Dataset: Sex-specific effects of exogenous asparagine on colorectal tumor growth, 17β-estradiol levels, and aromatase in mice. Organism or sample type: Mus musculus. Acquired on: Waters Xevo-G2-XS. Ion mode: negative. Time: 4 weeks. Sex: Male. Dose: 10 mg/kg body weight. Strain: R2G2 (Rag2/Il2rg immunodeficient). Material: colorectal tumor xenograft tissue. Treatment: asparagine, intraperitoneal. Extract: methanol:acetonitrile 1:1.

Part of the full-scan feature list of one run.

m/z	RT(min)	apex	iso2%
937.750	0.53	1.7e3	-
524.980	0.53	1.6e3	-
975.754	0.53	1.4e3	-
963.760	0.53	1.3e3	-
921.721	0.53	1.2e3	-
365.022	0.53	1.2e3	-
341.180	0.54	7.9e3	-
682.577	0.54	7.4e3	-
927.765	0.54	4.5e3	54
96.958	0.54	4.1e3	-
237.110	0.54	2.4e3	-
736.648	0.54	2.2e3	-
609.975	0.54	2.1e3	-
949.747	0.54	1.9e3	-
958.808	0.54	1.8e3	-
737.637	0.54	1.7e3	-
918.748	0.54	1.7e3	-
606.999	0.54	1.5e3	-
1061.776	0.54	1.5e3	-
302.140	0.54	1.4e3	-
288.018	0.54	1.3e3	-
225.149	0.54	9.4e3	-
618.583	0.54	8.2e3	-
620.596	0.54	8.1e3	-
124.990	0.54	6.1e3	-
265.250	0.54	5.3e3	-
149.096	0.54	4.6e3	-
181.158	0.54	4.1e3	-
263.163	0.54	4.0e3	-
590.549	0.54	3.8e3	-
566.549	0.54	3.5e3	-
336.217	0.54	3.5e3	-
624.552	0.54	3.4e3	-
720.647	0.54	3.3e3	-
592.563	0.54	3.2e3	-
622.607	0.54	3.2e3	-
251.163	0.54	2.9e3	-
669.616	0.54	2.6e3	-
718.630	0.54	2.5e3	-
1035.763	0.54	2.4e3	-
385.293	0.54	1.9e3	-
335.293	0.54	1.6e3	-
492.991	0.54	1.6e3	-
696.644	0.55	8.9e3	-
358.238	0.55	7.0e3	-
420.249	0.55	6.8e3	-
612.554	0.55	6.7e3	-
209.153	0.55	5.3e3	-
163.038	0.55	4.1e3	-
564.532	0.55	3.7e3	-
194.082	0.55	3.7e3	-
222.154	0.55	3.5e3	-
848.706	0.55	3.2e3	-
748.643	0.55	3.1e3	-
562.518	0.55	2.3e3	-
443.334	0.55	2.1e3	-
455.333	0.55	1.8e3	-
151.112	0.55	1.5e3	-
1007.732	0.55	1.3e3	-
449.287	0.55	8.7e3	-
610.537	0.55	8.2e3	-
331.263	0.55	7.4e3	-
307.262	0.55	6.5e3	-
427.303	0.55	6.2e3	-
556.491	0.55	5.7e3	-
425.287	0.55	5.2e3	-
608.524	0.55	4.7e3	-
463.303	0.55	4.6e3	-
429.322	0.55	3.9e3	-
269.136	0.55	3.9e3	-
441.320	0.55	3.5e3	-
510.487	0.55	3.2e3	-
318.009	0.55	2.7e3	-
570.506	0.55	2.6e3	-
272.093	0.55	2.6e3	-
722.661	0.55	2.2e3	-
409.403	0.55	2.1e3	-
248.042	0.55	1.6e3	-
89.023	0.55	1.4e3	-
490.253	0.55	1.3e3	-
306.250	0.55	1.2e3	-
504.474	0.55	1.1e3	-
199.005	0.56	9.5e3	-
134.006	0.56	9.3e3	-
165.089	0.56	9.2e3	-
508.470	0.56	7.8e3	-
197.116	0.56	7.7e3	-
572.476	0.56	6.9e3	-
179.069	0.56	5.9e3	-
552.460	0.56	5.2e3	-
196.024	0.56	4.7e3	-
568.491	0.56	4.7e3	-
439.302	0.56	3.3e3	-
574.486	0.56	3.2e3	-
391.258	0.56	3.2e3	-
310.224	0.56	2.5e3	-
320.901	0.56	1.6e3	-
657.513	0.56	1.6e3	-
637.026	0.56	1.4e3	-
376.276	0.56	1.4e3	-
154.062	0.56	7.2e3	-
373.258	0.56	6.5e3	-
389.289	0.56	6.4e3	-
318.903	0.56	3.3e3	-
434.292	0.56	3.0e3	-
506.459	0.56	2.9e3	-
155.069	0.56	2.6e3	-
1037.773	0.56	2.5e3	-
316.906	0.56	2.2e3	-
1036.763	0.56	2.2e3	-
1008.734	0.56	2.1e3	-
491.285	0.56	1.8e3	-
387.273	0.57	9.1e3	-
152.034	0.57	5.5e3	-
1010.752	0.57	4.2e3	-
1009.746	0.57	3.7e3	-
202.052	0.57	3.6e3	-
315.141	0.57	2.9e3	-
411.273	0.57	2.4e3	-
505.383	0.57	2.0e3	-
511.354	0.57	1.9e3	-
983.729	0.57	1.5e3	-
317.209	0.57	1.2e3	-
304.809	0.57	1.0e3	-
223.181	0.57	8.2e3	-
392.040	0.57	5.7e3	-
95.951	0.57	4.6e3	-
876.516	0.57	3.7e3	89
573.481	0.57	3.6e3	-
432.277	0.57	3.0e3	-
559.977	0.57	2.2e3	-
509.981	0.57	1.8e3	-
459.983	0.57	1.4e3	-
79.956	0.57	1.1e3	-
1052.761	0.57	1.1e3	-
707.591	0.58	9.4e3	-
571.467	0.58	5.7e3	-
852.516	0.58	5.3e3	-
685.605	0.58	3.1e3	-
648.484	0.58	2.5e3	-
502.391	0.58	2.5e3	-
880.543	0.58	2.2e3	-
628.533	0.58	1.8e3	-
118.028	0.58	1.7e3	-
146.965	0.58	1.5e3	-
739.655	0.58	1.4e3	-
169.981	0.58	1.3e3	-
549.063	0.58	1.1e3	-
758.585	0.58	1.1e3	-
681.577	0.59	6.3e3	-
1012.767	0.59	4.4e3	-
944.751	0.59	3.5e3	-
151.038	0.59	3.3e3	-
459.200	0.59	3.0e3	-
500.375	0.59	2.9e3	-
918.737	0.59	2.7e3	-
498.361	0.59	2.4e3	-
946.774	0.59	2.3e3	-
916.722	0.59	1.9e3	-
920.749	0.59	1.9e3	-
698.281	0.59	1.6e3	-
727.614	0.59	1.5e3	-
966.734	0.59	1.1e3	-
760.424	0.59	1.1e3	-
165.039	0.59	8.0e3	-
683.591	0.59	6.2e3	-
149.008	0.59	5.1e3	-
449.297	0.59	4.1e3	-
984.740	0.59	3.4e3	-
269.069	0.59	3.3e3	-
998.685	0.59	2.7e3	-
942.738	0.59	2.5e3	-
1039.792	0.59	1.8e3	-
215.091	0.59	1.7e3	-
856.546	0.59	1.5e3	-
1027.747	0.59	1.3e3	-
1054.776	0.59	1.1e3	-
509.323	0.60	8.7e3	-
295.226	0.60	7.5e3	-
253.055	0.60	7.4e3	-
144.044	0.60	5.2e3	-
470.327	0.60	4.7e3	-
986.751	0.60	4.5e3	-
233.045	0.60	3.3e3	-
896.544	0.60	3.3e3	-
830.534	0.60	3.0e3	-
1028.767	0.60	2.6e3	-
108.020	0.60	2.6e3	-
615.494	0.60	2.1e3	-
894.525	0.60	2.1e3	-
828.513	0.60	2.0e3	-
940.722	0.60	1.3e3	-
970.763	0.60	1.1e3	-
972.780	0.60	1.0e3	-
168.987	0.60	1.0e3	-
969.760	0.60	9.4e2	-
447.330	0.60	5.2e3	-
657.505	0.60	3.6e3	-
385.177	0.60	3.1e3	-
466.304	0.60	2.5e3	-
